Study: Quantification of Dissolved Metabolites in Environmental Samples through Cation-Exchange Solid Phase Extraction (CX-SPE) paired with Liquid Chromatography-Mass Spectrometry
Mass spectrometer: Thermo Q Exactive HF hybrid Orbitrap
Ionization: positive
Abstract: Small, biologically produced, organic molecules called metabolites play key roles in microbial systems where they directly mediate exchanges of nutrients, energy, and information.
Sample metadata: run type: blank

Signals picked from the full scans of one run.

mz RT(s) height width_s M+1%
297.083 5 2.2e5 4 -
136.022 5 1.9e5 41 -
121.102 5 1.2e5 4 -
214.090 6 4.6e8 4 11
158.027 6 5.2e7 4 7
84.056 6 1.9e7 5 -
85.040 6 1.6e7 4 -
123.079 6 1.4e7 4 -
141.001 6 1.3e7 4 6
124.087 6 1.1e7 3 7
77.039 6 7.0e6 4 -
81.045 6 3.9e6 4 -
212.074 6 3.6e6 4 10
126.066 6 3.2e6 3 -
66.035 6 2.6e6 5 -
61.029 6 2.3e6 3 3
107.061 6 2.0e6 4 -
95.050 6 1.9e6 4 -
219.048 6 1.8e6 4 -
68.050 6 1.3e6 4 -
105.045 6 1.3e6 4 -
73.066 6 1.3e6 5 -
228.069 6 1.1e6 4 -
391.285 6 9.2e5 4 26
170.027 6 8.9e5 4 -
91.055 6 8.5e5 4 -
101.097 6 8.3e5 3 9
99.056 6 6.2e5 4 -
223.064 6 5.8e5 4 -
107.050 6 4.5e5 5 -
112.051 6 4.5e5 3 -
71.050 6 4.4e5 4 -
210.058 6 4.4e5 5 -
100.040 6 3.7e5 4 -
101.060 6 3.6e5 3 -
83.086 6 3.4e5 4 -
97.065 6 3.1e5 4 -
75.045 6 3.0e5 4 -
97.029 6 3.0e5 5 -
159.011 6 3.0e5 3 -
371.102 6 3.0e5 4 26
257.248 6 3.0e5 4 -
125.071 6 3.0e5 13 -
95.025 6 2.5e5 3 -
69.045 6 2.5e5 10 -
97.040 6 2.2e5 4 -
72.045 6 2.1e5 5 -
113.060 6 2.1e5 4 -
96.056 6 1.8e5 3 -
109.102 6 1.7e5 4 -
99.045 6 1.7e5 3 -
140.082 6 1.6e5 4 -
135.117 6 1.5e5 4 -
119.086 6 1.4e5 4 -
121.065 6 1.4e5 4 -
149.045 6 1.3e5 6 -
87.020 6 1.2e5 3 -
94.041 6 1.2e5 3 -
108.045 6 1.2e5 8 -
231.116 7 1.6e6 7 15
102.092 7 1.5e6 34 4
60.045 7 1.2e6 5 6
100.076 7 7.5e5 69 -
98.072 7 4.6e5 5 -
226.054 7 1.3e5 5 -
74.097 8 3.9e7 3 5
88.076 8 4.1e6 3 -
72.082 8 3.1e6 6 4
87.092 8 2.0e6 4 -
114.092 8 9.0e5 5 -
70.066 8 6.9e5 6 -
86.061 8 4.6e5 13 -
73.040 8 2.9e5 14 -
98.097 8 2.7e5 6 -
130.087 8 1.8e5 6 -
89.035 8 1.7e5 6 -
144.138 8 1.5e5 4 -
71.061 8 1.3e5 11 -
118.065 8 1.8e6 14 -
168.069 8 6.2e5 3 -
101.071 8 6.1e5 11 -
61.040 8 3.5e5 8 -
87.056 8 3.4e5 44 -
153.090 8 2.1e5 9 -
103.087 8 1.5e5 7 -
284.197 8 1.4e5 5 -
339.265 8 1.3e5 6 -
296.046 9 2.4e6 9 5
270.148 9 1.9e6 25 10
149.024 9 1.4e6 14 8
338.342 9 1.2e6 8 21
428.276 9 8.0e5 8 20
382.130 9 5.5e5 11 9
257.153 9 4.7e5 8 -
177.055 9 4.0e5 13 -
194.085 9 3.7e5 20 -
341.104 9 3.2e5 9 -
256.133 9 2.8e5 5 -
269.035 9 2.6e5 10 -
396.395 9 1.9e5 5 -
285.181 9 1.7e5 8 -
380.174 9 1.4e5 6 -
268.155 9 1.2e5 5 -
309.041 10 3.6e6 70 4
93.022 10 1.1e6 25 -
354.099 10 7.7e5 35 7
223.097 10 3.1e5 9 -
125.082 10 2.7e5 6 -
441.271 10 2.4e5 79 26
94.066 12 1.9e5 29 -
95.019 13 3.6e5 24 -
92.037 16 2.6e6 721 -
89.108 18 1.2e5 63 -
62.983 21 1.4e5 113 -
128.954 23 2.3e5 78 -
212.033 27 1.3e5 84 -
60.045 33 3.2e5 13 -
340.084 38 1.8e5 77 -
60.045 42 3.5e5 7 -
75.056 42 3.0e5 138 -
272.970 50 1.6e5 91 -
87.056 53 2.9e5 12 -
60.045 54 3.5e5 16 -
105.045 54 1.2e5 13 -
125.082 58 4.9e5 118 -
367.094 61 8.4e6 80 -
60.045 70 3.6e5 13 -
368.099 74 5.3e5 80 -
445.166 74 5.1e5 73 -
411.990 74 1.7e5 75 -
429.016 74 1.7e5 71 -
336.196 82 6.1e5 8 23
721.508 82 2.7e5 8 55
440.153 84 2.7e5 9 25
247.133 86 1.6e5 7 -
386.154 87 2.7e5 7 28
328.101 88 2.9e6 10 18
473.265 88 2.6e5 18 29
283.133 89 9.8e5 8 22
265.123 89 9.4e5 7 21
328.191 89 6.9e5 7 22
341.186 89 3.9e5 7 26
341.219 89 2.0e5 7 -
233.118 89 1.2e5 19 -
280.134 90 2.0e6 7 18
237.128 90 8.6e5 8 19
227.103 90 2.7e5 6 15
292.100 90 1.9e5 7 22
328.223 91 1.3e5 7 -
237.091 93 1.9e6 6 18
255.102 93 1.2e6 6 16
300.159 93 3.2e5 8 21
277.084 93 2.5e5 6 19
255.159 93 1.6e5 6 -
281.117 93 1.5e5 11 -
219.102 93 1.3e5 6 -
327.207 93 1.3e5 9 -
314.212 94 1.2e5 11 -
60.045 95 3.9e5 108 -
269.117 95 1.3e5 12 -
300.069 95 3.3e7 7 18
358.122 95 2.5e6 7 18
322.051 95 4.0e5 6 15
269.154 95 3.0e5 12 -
130.159 95 2.8e5 409 -
261.149 95 1.5e5 9 -
276.196 96 2.4e5 127 21
191.128 96 2.2e5 7 -
233.154 96 2.0e5 11 -
101.060 96 1.9e5 9 -
259.133 96 1.6e5 10 -
288.253 96 1.5e5 13 -
318.170 96 1.4e5 26 -
273.149 96 1.2e5 12 -
316.191 96 1.2e5 11 -
183.078 97 2.8e6 6 7
98.985 97 1.3e6 7 -
155.047 97 3.9e5 6 -
140.011 97 2.9e5 8 -
309.227 97 2.6e5 10 -
228.196 97 2.1e5 130 -
286.180 97 1.9e5 9 19
163.076 97 1.8e5 12 -
219.138 97 1.7e5 11 -
241.131 97 1.7e5 8 -
127.016 97 1.6e5 6 -
251.107 97 1.5e5 12 -
239.111 97 1.3e5 9 -
217.122 97 1.3e5 10 -
239.128 97 1.3e5 10 -
365.207 97 1.2e5 133 -
105.045 97 1.2e5 82 -
314.175 97 1.2e5 15 -
199.181 98 1.3e6 12 12
302.175 98 1.3e5 23 -
158.154 98 1.3e5 12 -
313.142 100 2.2e5 12 -
224.186 100 1.4e5 8 -
264.069 101 1.9e6 6 14
251.186 101 7.7e5 10 13
